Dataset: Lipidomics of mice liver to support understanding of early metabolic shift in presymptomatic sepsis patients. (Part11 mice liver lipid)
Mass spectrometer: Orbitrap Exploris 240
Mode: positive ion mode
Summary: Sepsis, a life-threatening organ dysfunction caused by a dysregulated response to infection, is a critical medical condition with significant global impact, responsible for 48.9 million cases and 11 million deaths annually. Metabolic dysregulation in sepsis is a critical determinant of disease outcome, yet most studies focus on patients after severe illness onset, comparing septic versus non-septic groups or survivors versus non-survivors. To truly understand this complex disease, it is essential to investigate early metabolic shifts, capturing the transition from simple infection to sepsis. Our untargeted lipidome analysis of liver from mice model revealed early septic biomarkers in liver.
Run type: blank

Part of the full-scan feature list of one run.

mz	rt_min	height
709.518	5.09	4.9e4
675.759	5.14	8.7e4
895.000	5.16	1.1e5
914.347	5.21	9.5e4
915.015	5.21	6.5e4
690.269	5.23	9.3e4
690.018	5.23	5.7e4
726.530	5.23	5.6e4
736.204	5.25	5.9e4
690.771	5.27	4.9e4
894.665	5.28	7.2e4
462.147	5.31	9.4e4
704.779	5.31	6.9e4
914.012	5.32	7.4e4
728.866	5.34	4.9e4
933.360	5.35	6.6e4
662.832	5.37	4.7e4
721.528	5.38	6.6e4
933.694	5.41	8.6e4
914.682	5.41	8.3e4
746.045	5.42	6.2e4
934.029	5.45	8.0e4
745.878	5.45	6.1e4
705.031	5.46	7.0e4
738.539	5.50	6.6e4
934.362	5.50	4.8e4
755.551	5.54	8.8e4
748.380	5.59	6.2e4
953.376	5.62	7.7e4
723.863	5.63	4.9e4
719.791	5.65	5.2e4
719.290	5.69	8.3e4
640.195	5.70	1.3e5
953.042	5.70	9.7e4
714.216	5.70	7.7e4
741.042	5.70	5.5e4
765.560	5.71	7.2e4
758.054	5.71	5.8e4
748.047	5.73	6.9e4
757.886	5.73	6.4e4
